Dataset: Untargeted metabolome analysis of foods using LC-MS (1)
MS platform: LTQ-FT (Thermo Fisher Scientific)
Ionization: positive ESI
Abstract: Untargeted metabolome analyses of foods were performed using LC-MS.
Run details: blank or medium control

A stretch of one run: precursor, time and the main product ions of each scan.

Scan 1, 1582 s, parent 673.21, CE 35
532.28   82
647.23   100

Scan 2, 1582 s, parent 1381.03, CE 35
482.00   100
724.93   71

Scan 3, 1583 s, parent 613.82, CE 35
548.85   50
572.64   33
595.14   100

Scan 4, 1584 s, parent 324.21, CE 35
268.20   27
269.25   100

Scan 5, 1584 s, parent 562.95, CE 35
188.50   77
245.76   30
326.92   22
494.16   42
500.06   19
520.67   36
545.86   51
562.80   100

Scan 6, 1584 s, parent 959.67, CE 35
332.75   68
931.00   100

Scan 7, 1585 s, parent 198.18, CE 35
69.06   31
83.03   47
86.03   28
92.89   29
96.94   100
107.00   37
114.05   56
121.02   43
125.10   44
128.13   28
135.21   25
171.33   25
180.14   84
181.04   28

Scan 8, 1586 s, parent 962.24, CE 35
760.19   100
907.55   46
962.49   74

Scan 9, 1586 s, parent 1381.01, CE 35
491.61   100
874.84   54
1259.08   61

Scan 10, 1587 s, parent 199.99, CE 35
96.17   5
96.80   2
112.13   5
122.08   5
124.87   5
137.17   3
140.85   6
158.98   100
167.82   2
181.91   6

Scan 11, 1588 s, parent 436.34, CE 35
391.13   100

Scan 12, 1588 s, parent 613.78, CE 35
271.11   47
567.95   30
586.07   54
595.93   42
605.63   100

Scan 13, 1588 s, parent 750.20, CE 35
740.46   100
750.49   36

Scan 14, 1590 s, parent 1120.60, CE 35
546.17   100
839.69   14

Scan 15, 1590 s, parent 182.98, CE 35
139.03   4
141.93   100

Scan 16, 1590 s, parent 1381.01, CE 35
589.78   66
899.29   100
1370.38   100

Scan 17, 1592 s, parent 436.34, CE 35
260.62   5
390.97   100
406.95   3

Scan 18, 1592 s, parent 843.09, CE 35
550.89   100
652.66   66

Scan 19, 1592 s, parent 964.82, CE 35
753.71   16
914.11   100
928.59   28

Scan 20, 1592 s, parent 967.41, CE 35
436.42   100
573.80   50
826.48   54
920.84   47

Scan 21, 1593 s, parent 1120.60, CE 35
1023.54   91
1032.21   100

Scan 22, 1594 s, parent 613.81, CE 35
261.70   78
594.94   100

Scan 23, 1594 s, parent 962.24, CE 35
787.54   52
871.55   100
944.53   67
962.64   36

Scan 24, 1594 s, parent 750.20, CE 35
595.87   58
740.37   100

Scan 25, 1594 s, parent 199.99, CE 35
67.00   3
113.05   3
158.06   21
158.96   100
176.93   15
182.15   5

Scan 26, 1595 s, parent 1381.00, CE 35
472.78   90
692.60   98
1060.54   100

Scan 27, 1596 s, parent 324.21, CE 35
268.14   100

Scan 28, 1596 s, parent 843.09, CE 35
756.97   51
762.97   100

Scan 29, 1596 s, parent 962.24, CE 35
805.38   100

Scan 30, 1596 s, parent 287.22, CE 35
147.05   43
183.01   15
185.27   56
189.94   22
198.84   39
202.31   44
223.12   26
224.18   24
228.17   37
229.16   43
244.82   68
246.12   74
259.20   35
269.10   100

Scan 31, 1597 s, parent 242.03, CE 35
196.17   4
200.86   100
224.16   29

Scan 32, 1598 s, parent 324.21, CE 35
212.13   3
268.15   100

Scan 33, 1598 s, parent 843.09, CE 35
762.83   69
783.09   37
834.04   100

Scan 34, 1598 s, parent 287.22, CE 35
110.99   12
158.22   47
223.10   24
224.32   35
229.39   21
246.07   23
269.32   100

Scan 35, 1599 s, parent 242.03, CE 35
197.16   27
200.95   100

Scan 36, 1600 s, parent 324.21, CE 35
212.02   3
268.20   100

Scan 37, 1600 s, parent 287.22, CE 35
149.23   50
160.93   62
164.67   54
174.62   51
199.15   49
245.31   29
246.32   100

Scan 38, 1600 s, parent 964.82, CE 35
298.17   100

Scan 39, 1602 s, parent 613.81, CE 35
219.26   16
567.88   100

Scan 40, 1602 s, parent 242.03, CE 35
143.07   3
198.82   3
200.92   100
223.91   12
233.17   8

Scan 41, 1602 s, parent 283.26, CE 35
97.04   5
123.05   9
133.08   6
135.04   7
136.90   5
149.03   10
163.18   10
177.03   12
195.34   4
225.17   4
229.31   6
241.05   6
247.35   20
265.18   100

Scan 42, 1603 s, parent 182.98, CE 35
141.92   100
159.60   2
165.19   2

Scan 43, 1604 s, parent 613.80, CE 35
397.02   100
415.29   80
530.69   81
543.68   33
594.75   47
595.89   62
596.63   71
602.39   75

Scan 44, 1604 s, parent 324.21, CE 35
184.13   3
213.36   2
255.04   3
268.07   37
269.24   100
283.82   5
289.60   7
293.60   2

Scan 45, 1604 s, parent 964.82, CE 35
739.49   100

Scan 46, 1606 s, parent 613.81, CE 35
245.24   100
371.91   75
534.80   40

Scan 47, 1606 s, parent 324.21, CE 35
268.40   31
269.18   100
283.96   2

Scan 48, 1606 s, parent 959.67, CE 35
950.33   100

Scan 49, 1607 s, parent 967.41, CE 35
621.05   100

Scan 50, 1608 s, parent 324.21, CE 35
268.20   25
269.16   100
280.37   2

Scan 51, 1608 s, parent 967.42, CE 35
841.30   100
931.19   68
941.54   72

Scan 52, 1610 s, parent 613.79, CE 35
356.14   49
367.00   48
476.37   48
523.27   35
569.70   35
572.96   55
594.75   100

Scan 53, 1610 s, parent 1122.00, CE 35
878.08   5
990.11   100
991.29   19
1122.33   47

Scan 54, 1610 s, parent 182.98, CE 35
141.83   100
159.74   3
165.01   3

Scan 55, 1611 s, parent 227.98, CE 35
121.33   4
135.10   2
186.97   100
198.25   2
209.25   5
210.19   7

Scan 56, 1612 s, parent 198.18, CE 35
82.96   48
95.10   23
96.01   18
97.06   100
100.06   19
106.94   48
108.96   28
121.09   39
128.18   41
139.17   41
142.27   15
151.97   29
156.94   79
180.00   87

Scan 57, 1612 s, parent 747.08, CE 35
221.33   100

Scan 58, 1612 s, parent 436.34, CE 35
133.06   10
164.95   12
325.20   21
351.11   7
378.13   14
392.10   100
432.77   47

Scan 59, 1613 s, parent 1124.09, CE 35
682.22   100
723.92   46
754.08   49
779.85   86

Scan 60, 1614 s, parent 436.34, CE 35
225.95   8
260.41   4
261.05   4
391.06   100

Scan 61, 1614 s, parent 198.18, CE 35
68.88   19
81.02   37
82.95   100
97.13   34
104.78   15
107.44   31
111.07   99
112.03   13
121.04   31
125.04   35
135.12   18
138.36   14
156.64   54
180.10   44

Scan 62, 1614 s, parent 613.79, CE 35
541.81   36
595.90   100

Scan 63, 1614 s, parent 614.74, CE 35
258.42   30
381.14   56
474.97   68
517.06   22
534.80   52
555.06   28
574.09   30
606.02   100

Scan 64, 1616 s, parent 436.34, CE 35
391.05   100
391.71   3
409.48   12
410.99   7
419.34   4

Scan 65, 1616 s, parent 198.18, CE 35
71.05   21
80.91   20
82.90   100
84.89   17
92.97   28
96.94   44
99.23   18
100.06   24
107.00   29
110.97   25
127.99   22
156.81   40
174.78   20
180.29   22

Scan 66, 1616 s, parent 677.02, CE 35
630.89   62
658.21   100

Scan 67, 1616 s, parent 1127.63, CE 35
447.90   100

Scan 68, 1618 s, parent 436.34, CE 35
260.42   3
337.83   10
391.13   100
392.57   2
417.80   14

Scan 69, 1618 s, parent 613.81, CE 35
351.79   37
486.95   30
499.96   18
577.85   100
604.55   51

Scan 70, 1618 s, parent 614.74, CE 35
494.29   58
614.76   100

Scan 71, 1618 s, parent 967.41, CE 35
391.13   62
416.61   100
918.56   24
953.74   21

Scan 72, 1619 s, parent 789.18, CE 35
596.66   100

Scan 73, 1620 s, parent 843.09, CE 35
825.46   100

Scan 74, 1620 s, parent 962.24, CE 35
675.26   100
944.14   45
962.02   34

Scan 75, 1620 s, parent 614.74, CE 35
501.69   60
597.25   100

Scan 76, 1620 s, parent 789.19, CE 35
244.08   100
446.64   93
572.78   50
611.48   100

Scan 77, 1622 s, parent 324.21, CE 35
212.13   2
268.16   100

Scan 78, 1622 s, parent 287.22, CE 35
111.06   29
246.03   62
270.25   36
278.39   100

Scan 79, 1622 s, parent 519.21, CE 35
421.03   100
477.76   79
495.72   72
501.17   52
503.93   32

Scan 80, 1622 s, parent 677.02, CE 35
580.55   63
633.86   100
636.79   73

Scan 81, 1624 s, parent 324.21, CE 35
268.22   100

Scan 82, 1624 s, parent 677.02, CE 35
279.22   52
399.62   24
530.44   55
650.05   100
676.80   49

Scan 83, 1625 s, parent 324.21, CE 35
268.24   100

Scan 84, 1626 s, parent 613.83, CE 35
171.17   100
346.51   48
377.82   45
494.91   45

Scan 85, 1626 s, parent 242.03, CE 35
82.92   2
200.89   100
213.01   8
218.71   4
232.50   3

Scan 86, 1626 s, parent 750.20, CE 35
473.62   100
732.86   44

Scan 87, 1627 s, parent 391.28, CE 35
148.86   100
166.84   89
167.98   13
261.93   37
280.03   52
350.73   50
355.80   36
370.39   47
374.61   16

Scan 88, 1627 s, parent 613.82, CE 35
371.47   33
508.85   100
553.81   44
568.01   32
573.72   61
608.83   72

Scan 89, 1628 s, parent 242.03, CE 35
135.07   20
196.11   8
200.84   100
206.91   3
218.99   21

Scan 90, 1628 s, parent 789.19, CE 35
742.69   100
768.78   76
770.90   65

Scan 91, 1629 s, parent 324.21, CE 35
268.11   20
269.16   100
307.23   3
